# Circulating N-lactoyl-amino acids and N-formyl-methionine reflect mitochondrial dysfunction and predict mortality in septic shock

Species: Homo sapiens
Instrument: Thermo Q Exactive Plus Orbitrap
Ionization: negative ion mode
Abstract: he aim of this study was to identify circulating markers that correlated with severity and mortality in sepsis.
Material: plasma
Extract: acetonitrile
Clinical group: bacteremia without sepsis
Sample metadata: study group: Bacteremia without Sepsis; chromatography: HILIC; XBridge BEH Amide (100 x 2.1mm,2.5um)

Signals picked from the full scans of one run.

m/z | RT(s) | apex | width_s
150.056 | 287 | 4.4e4 | 8
360.130 | 288 | 1.0e6 | 6
592.074 | 288 | 9.0e5 | 7
262.069 | 288 | 7.7e5 | 10
85.004 | 288 | 6.3e5 | 50
122.000 | 288 | 3.4e5 | 8
403.027 | 288 | 3.4e5 | 8
590.109 | 288 | 3.2e5 | 8
239.991 | 288 | 2.3e5 | 12
166.003 | 288 | 2.0e5 | 8
258.075 | 288 | 1.8e5 | 7
305.039 | 288 | 1.7e5 | 7
208.061 | 288 | 1.7e5 | 6
139.021 | 288 | 1.6e5 | 8
608.048 | 288 | 1.4e5 | 7
139.031 | 288 | 1.3e5 | 7
236.002 | 288 | 1.2e5 | 5
241.988 | 288 | 8.6e4 | 9
122.025 | 288 | 7.5e4 | 14
405.138 | 288 | 7.3e4 | 6
345.049 | 288 | 6.9e4 | 5
260.072 | 288 | 6.6e4 | 7
279.992 | 288 | 6.5e4 | 6
88.988 | 288 | 6.4e4 | 8
139.033 | 288 | 6.2e4 | 6
343.995 | 288 | 5.7e4 | 13
272.062 | 288 | 4.6e4 | 6
366.109 | 289 | 6.6e5 | 12
217.083 | 289 | 5.8e5 | 6
524.101 | 289 | 3.3e5 | 5
317.114 | 289 | 3.0e5 | 5
182.115 | 289 | 3.0e5 | 10
283.030 | 289 | 3.0e5 | 14
319.079 | 289 | 2.9e5 | 5
196.061 | 289 | 2.3e5 | 6
182.059 | 289 | 2.0e5 | 8
410.147 | 289 | 1.8e5 | 7
136.040 | 289 | 1.3e5 | 8
267.010 | 289 | 9.1e4 | 7
373.043 | 289 | 6.0e4 | 9
278.043 | 289 | 5.5e4 | 8
407.070 | 289 | 4.8e4 | 6
337.126 | 289 | 4.8e4 | 5
165.022 | 290 | 5.2e5 | 7
264.035 | 290 | 3.1e5 | 7
74.025 | 290 | 1.7e5 | 10
259.059 | 290 | 8.0e4 | 5
411.132 | 290 | 6.0e4 | 8
281.957 | 290 | 5.9e4 | 8
201.026 | 290 | 4.5e4 | 16
134.028 | 291 | 5.1e5 | 7
534.050 | 291 | 4.7e5 | 5
339.092 | 291 | 4.2e5 | 8
97.041 | 291 | 2.9e5 | 80
189.088 | 291 | 2.6e5 | 6
82.954 | 291 | 2.5e5 | 28
145.062 | 291 | 2.3e5 | 6
152.996 | 291 | 2.0e5 | 5
236.060 | 291 | 1.4e5 | 5
194.906 | 291 | 9.7e4 | 13
84.951 | 291 | 9.0e4 | 13
192.029 | 291 | 8.5e4 | 13
218.033 | 291 | 7.1e4 | 6
200.986 | 291 | 5.7e4 | 13
171.139 | 291 | 5.6e4 | 42
200.969 | 291 | 5.5e4 | 6
181.060 | 291 | 4.8e4 | 6
187.036 | 291 | 4.6e4 | 7
198.075 | 292 | 6.0e5 | 6
218.103 | 292 | 5.6e5 | 6
145.014 | 292 | 5.4e5 | 12
204.088 | 292 | 4.4e5 | 6
296.135 | 292 | 2.9e5 | 5
156.053 | 292 | 2.5e5 | 20
327.063 | 292 | 2.1e5 | 5
128.029 | 292 | 1.7e5 | 3
345.002 | 292 | 1.2e5 | 8
156.064 | 292 | 9.7e4 | 6
623.021 | 292 | 9.4e4 | 6
351.074 | 292 | 8.9e4 | 12
181.947 | 292 | 8.7e4 | 14
333.057 | 292 | 8.6e4 | 7
250.057 | 292 | 5.9e4 | 9
327.113 | 292 | 5.6e4 | 9
281.067 | 294 | 9.8e5 | 7
307.047 | 294 | 9.1e5 | 7
98.025 | 294 | 6.3e5 | 8
418.000 | 294 | 4.5e5 | 7
134.895 | 294 | 3.7e5 | 9
104.036 | 294 | 2.3e5 | 6
334.095 | 294 | 2.1e5 | 5
84.046 | 294 | 1.9e5 | 5
564.996 | 294 | 1.5e5 | 7
345.097 | 294 | 1.3e5 | 5
136.892 | 294 | 1.1e5 | 8
226.083 | 294 | 7.5e4 | 5
381.067 | 294 | 6.2e4 | 6
147.043 | 294 | 5.8e4 | 9
116.035 | 295 | 1.1e6 | 5
499.051 | 295 | 5.5e5 | 5
124.002 | 295 | 5.2e5 | 11
521.033 | 295 | 5.0e5 | 6
174.077 | 295 | 4.5e5 | 6
543.015 | 295 | 3.1e5 | 6
227.961 | 295 | 2.6e5 | 6
337.095 | 295 | 2.3e5 | 9
328.125 | 295 | 2.2e5 | 5
189.040 | 295 | 2.1e5 | 7
646.048 | 295 | 1.9e5 | 5
624.066 | 295 | 1.9e5 | 5
275.032 | 295 | 1.6e5 | 6
257.078 | 295 | 1.4e5 | 5
396.018 | 295 | 1.4e5 | 5
668.030 | 295 | 1.1e5 | 5
523.028 | 295 | 8.6e4 | 5
601.040 | 295 | 6.0e4 | 5
336.098 | 295 | 5.8e4 | 8
297.972 | 295 | 4.8e4 | 6
286.978 | 296 | 3.0e5 | 7
289.056 | 296 | 1.6e5 | 6
175.018 | 296 | 1.5e5 | 9
482.124 | 296 | 1.5e5 | 5
164.000 | 296 | 1.3e5 | 8
150.017 | 296 | 6.1e4 | 5
285.095 | 296 | 5.7e4 | 7
419.996 | 296 | 5.4e4 | 5
115.004 | 296 | 5.0e4 | 8
316.044 | 296 | 4.3e4 | 6
158.046 | 297 | 7.8e5 | 6
357.111 | 297 | 6.0e5 | 6
338.109 | 297 | 1.5e5 | 12
356.114 | 297 | 1.4e5 | 5
339.111 | 297 | 6.3e4 | 6
353.007 | 297 | 6.2e4 | 8
208.985 | 297 | 6.1e4 | 8
103.004 | 298 | 1.0e6 | 12
379.069 | 298 | 2.7e5 | 15
295.084 | 298 | 1.4e5 | 6
158.119 | 298 | 1.3e5 | 6
379.135 | 298 | 9.5e4 | 6
255.087 | 298 | 8.9e4 | 11
135.045 | 298 | 5.1e4 | 15
293.068 | 299 | 7.4e5 | 6
567.317 | 299 | 1.0e5 | 5
245.043 | 301 | 4.9e5 | 6
212.056 | 301 | 2.3e5 | 6
230.114 | 301 | 1.7e5 | 7
116.972 | 301 | 1.3e5 | 8
349.125 | 302 | 1.1e6 | 9
261.028 | 302 | 1.1e6 | 6
191.020 | 302 | 1.0e6 | 40
206.010 | 302 | 7.9e5 | 9
291.103 | 302 | 6.6e5 | 9
355.145 | 302 | 6.5e5 | 7
142.051 | 302 | 5.1e5 | 6
264.035 | 302 | 4.8e5 | 7
326.109 | 302 | 4.1e5 | 16
160.061 | 302 | 3.6e5 | 7
324.093 | 302 | 2.8e5 | 12
112.040 | 302 | 1.8e5 | 20
332.129 | 302 | 1.7e5 | 9
327.072 | 302 | 1.7e5 | 7
220.028 | 302 | 1.6e5 | 6
146.082 | 303 | 1.1e6 | 7
310.114 | 303 | 1.1e6 | 5
242.052 | 303 | 1.0e6 | 16
375.141 | 303 | 1.0e6 | 9
125.007 | 303 | 8.3e5 | 6
213.113 | 303 | 8.0e5 | 5
362.112 | 303 | 7.2e5 | 6
390.152 | 303 | 6.4e5 | 5
172.098 | 303 | 6.0e5 | 8
248.072 | 303 | 5.8e5 | 16
368.124 | 303 | 4.7e5 | 9
326.146 | 303 | 4.6e5 | 6
278.062 | 303 | 4.4e5 | 6
115.053 | 303 | 4.2e5 | 6
202.072 | 303 | 3.8e5 | 6
244.067 | 303 | 3.7e5 | 7
73.019 | 303 | 3.7e5 | 12
199.097 | 303 | 3.5e5 | 6
125.004 | 303 | 3.1e5 | 7
243.062 | 303 | 2.6e5 | 7
352.161 | 303 | 2.5e5 | 8
78.986 | 303 | 2.4e5 | 6
123.056 | 303 | 2.4e5 | 14
332.165 | 303 | 2.3e5 | 6
292.140 | 303 | 2.3e5 | 14
102.020 | 303 | 2.3e5 | 23
358.181 | 303 | 1.3e5 | 6
183.041 | 303 | 1.2e5 | 3
364.161 | 304 | 1.1e6 | 8
377.145 | 304 | 8.9e5 | 7
160.025 | 304 | 8.7e5 | 17
353.156 | 304 | 8.0e5 | 5
299.136 | 304 | 7.5e5 | 6
358.118 | 304 | 7.0e5 | 5
361.150 | 304 | 6.0e5 | 6
370.181 | 304 | 5.8e5 | 8
342.083 | 304 | 5.7e5 | 7
130.051 | 304 | 5.2e5 | 12
334.126 | 304 | 3.3e5 | 15
185.057 | 304 | 3.2e5 | 7
239.060 | 304 | 3.1e5 | 7
374.145 | 304 | 2.9e5 | 8
371.137 | 304 | 2.2e5 | 6
142.014 | 304 | 1.9e5 | 13
355.135 | 304 | 1.8e5 | 7
293.176 | 304 | 1.6e5 | 7
222.047 | 305 | 1.1e6 | 8
91.031 | 305 | 9.3e5 | 7
269.088 | 305 | 6.9e5 | 12
99.009 | 305 | 5.8e5 | 6
401.697 | 305 | 4.9e5 | 5
224.078 | 305 | 3.9e5 | 7
132.037 | 305 | 3.8e5 | 6
311.666 | 305 | 3.5e5 | 5
264.072 | 305 | 2.2e5 | 10
353.120 | 305 | 2.1e5 | 8
328.107 | 305 | 2.1e5 | 8
225.054 | 305 | 1.9e5 | 6
172.073 | 305 | 1.7e5 | 10
340.145 | 305 | 1.4e5 | 6
309.087 | 305 | 1.2e5 | 7
304.115 | 306 | 9.1e5 | 3
253.056 | 306 | 6.3e5 | 13
122.045 | 306 | 6.0e5 | 7
314.109 | 306 | 5.2e5 | 5
203.067 | 306 | 5.1e5 | 7
378.150 | 306 | 4.8e5 | 17
394.135 | 306 | 4.5e5 | 9
195.051 | 306 | 4.2e5 | 20
313.114 | 306 | 3.8e5 | 6
179.045 | 306 | 3.2e5 | 15
255.072 | 306 | 3.1e5 | 8
278.118 | 306 | 3.0e5 | 9
201.113 | 306 | 2.9e5 | 10
152.055 | 306 | 2.8e5 | 10
169.070 | 306 | 2.3e5 | 12
247.101 | 306 | 2.3e5 | 10
401.076 | 306 | 2.1e5 | 12
271.067 | 306 | 2.0e5 | 16
254.052 | 306 | 1.9e5 | 6
164.028 | 306 | 1.8e5 | 9
111.009 | 306 | 1.6e5 | 22
153.059 | 306 | 1.5e5 | 9
145.062 | 308 | 8.5e5 | 5
318.114 | 308 | 7.5e5 | 7
324.131 | 308 | 6.8e5 | 6
331.124 | 308 | 6.1e5 | 3
201.038 | 308 | 4.6e5 | 6
249.061 | 308 | 4.4e5 | 8
86.025 | 308 | 4.2e5 | 7
166.044 | 308 | 3.4e5 | 7
133.014 | 308 | 3.2e5 | 17
259.076 | 308 | 3.0e5 | 13
191.056 | 308 | 2.9e5 | 7
173.093 | 308 | 2.9e5 | 8
485.167 | 308 | 2.7e5 | 6
175.025 | 308 | 2.6e5 | 17
237.091 | 308 | 2.4e5 | 14
344.654 | 308 | 2.3e5 | 8
84.009 | 308 | 2.0e5 | 15
158.082 | 308 | 1.2e5 | 8
130.041 | 308 | 1.1e5 | 13
153.017 | 309 | 6.3e5 | 13
179.063 | 309 | 4.6e5 | 14
317.109 | 309 | 4.1e5 | 10
185.067 | 309 | 4.1e5 | 7
207.051 | 309 | 2.6e5 | 13
149.065 | 309 | 1.8e5 | 8
511.254 | 309 | 1.6e5 | 5
159.030 | 309 | 1.4e5 | 19
99.020 | 309 | 1.3e5 | 73
88.041 | 310 | 1.1e6 | 6
202.120 | 310 | 9.4e5 | 7
148.052 | 310 | 7.7e5 | 12
127.001 | 310 | 4.9e5 | 10
171.066 | 310 | 4.7e5 | 6
445.156 | 310 | 4.7e5 | 5
112.017 | 310 | 4.4e5 | 10
99.045 | 310 | 4.4e5 | 10
261.059 | 310 | 3.9e5 | 12
156.027 | 310 | 3.6e5 | 13
86.033 | 310 | 3.3e5 | 12
104.062 | 310 | 3.2e5 | 9
110.045 | 310 | 2.9e5 | 12
267.079 | 310 | 2.7e5 | 9
94.039 | 310 | 2.7e5 | 13
547.168 | 310 | 2.5e5 | 13
171.027 | 310 | 2.4e5 | 7
204.051 | 310 | 2.3e5 | 12
109.041 | 310 | 2.3e5 | 9
128.005 | 310 | 2.3e5 | 12
86.052 | 310 | 2.1e5 | 10
559.208 | 310 | 2.0e5 | 15
552.190 | 310 | 1.8e5 | 10
107.042 | 310 | 1.7e5 | 9
205.051 | 310 | 1.7e5 | 7
277.087 | 310 | 1.4e5 | 13
92.005 | 310 | 1.2e5 | 8
183.069 | 311 | 1.1e6 | 12
316.116 | 311 | 1.0e6 | 5
97.030 | 311 | 9.6e5 | 12
122.045 | 311 | 9.3e5 | 6
131.044 | 311 | 9.2e5 | 13
99.009 | 311 | 8.9e5 | 7
104.035 | 311 | 8.2e5 | 9
244.094 | 311 | 8.1e5 | 12
225.061 | 311 | 7.7e5 | 12
115.040 | 311 | 6.5e5 | 14
76.040 | 311 | 6.5e5 | 10
107.035 | 311 | 6.2e5 | 10
364.136 | 311 | 5.9e5 | 12
272.098 | 311 | 5.3e5 | 13
231.082 | 311 | 4.6e5 | 13
275.108 | 311 | 4.6e5 | 13
102.046 | 311 | 4.5e5 | 12
77.016 | 311 | 4.4e5 | 12
553.188 | 311 | 4.4e5 | 12
370.156 | 311 | 3.9e5 | 6
81.035 | 311 | 3.7e5 | 10
117.032 | 311 | 3.7e5 | 10
120.057 | 311 | 3.6e5 | 9
227.078 | 311 | 3.2e5 | 12
212.075 | 311 | 3.1e5 | 52
321.080 | 311 | 2.9e5 | 14
190.054 | 311 | 2.7e5 | 5
120.045 | 311 | 2.3e5 | 10
327.100 | 311 | 2.0e5 | 14
91.004 | 311 | 1.8e5 | 14
121.033 | 311 | 1.7e5 | 9
183.060 | 311 | 1.6e5 | 10
226.083 | 311 | 1.6e5 | 9
190.072 | 311 | 1.3e5 | 7
113.993 | 311 | 1.1e5 | 5
157.037 | 311 | 1.1e5 | 7
90.010 | 311 | 9.2e4 | 32
171.041 | 312 | 2.7e5 | 6
407.095 | 312 | 1.7e5 | 13
186.077 | 312 | 1.7e5 | 15
134.979 | 313 | 6.3e5 | 6
363.166 | 313 | 6.0e5 | 6
135.083 | 313 | 5.9e5 | 5
282.084 | 313 | 5.2e5 | 9
181.029 | 313 | 4.2e5 | 5
282.119 | 313 | 4.0e5 | 5
215.068 | 313 | 3.7e5 | 5
185.086 | 313 | 2.8e5 | 6
135.020 | 313 | 2.7e5 | 9
135.043 | 313 | 2.4e5 | 6
223.020 | 314 | 6.0e5 | 15
193.072 | 314 | 5.2e5 | 5
135.039 | 314 | 3.4e5 | 8
162.041 | 314 | 3.2e5 | 13
125.018 | 314 | 2.4e5 | 6
337.095 | 316 | 9.2e5 | 5
342.119 | 316 | 9.2e5 | 5
278.070 | 316 | 8.8e5 | 5
329.099 | 316 | 8.4e5 | 8
353.105 | 316 | 6.4e5 | 3
256.991 | 316 | 6.1e5 | 3
189.003 | 316 | 5.6e5 | 7
267.110 | 316 | 5.1e5 | 3
348.139 | 316 | 4.8e5 | 5
286.025 | 316 | 4.3e5 | 3
275.054 | 316 | 4.1e5 | 5
411.127 | 316 | 3.9e5 | 3
343.115 | 316 | 3.9e5 | 5
322.083 | 316 | 3.5e5 | 9
183.029 | 316 | 3.3e5 | 6
117.929 | 316 | 2.6e5 | 8
325.095 | 316 | 2.4e5 | 5
217.108 | 316 | 1.6e5 | 8
157.123 | 316 | 9.5e4 | 14
124.015 | 317 | 9.0e5 | 3
487.095 | 317 | 8.9e5 | 4
245.043 | 317 | 8.8e5 | 4
266.946 | 317 | 6.0e5 | 5
96.021 | 317 | 5.3e5 | 6
379.069 | 317 | 5.0e5 | 5
200.986 | 317 | 3.9e5 | 4
172.025 | 317 | 3.6e5 | 4
284.145 | 317 | 3.1e5 | 5
343.995 | 317 | 1.9e5 | 5
225.088 | 317 | 1.6e5 | 14
209.030 | 317 | 1.4e5 | 8
181.001 | 317 | 1.3e5 | 14
174.041 | 317 | 1.2e5 | 5
112.999 | 317 | 1.1e5 | 9
156.012 | 317 | 1.0e5 | 9
187.098 | 318 | 2.4e5 | 5
334.841 | 318 | 1.9e5 | 7
158.082 | 318 | 1.1e5 | 8
146.025 | 318 | 9.1e4 | 26
167.011 | 319 | 7.0e5 | 6
167.092 | 319 | 5.8e5 | 4
92.975 | 319 | 6.5e4 | 12
96.970 | 319 | 5.9e4 | 5
373.005 | 320 | 1.1e6 | 5
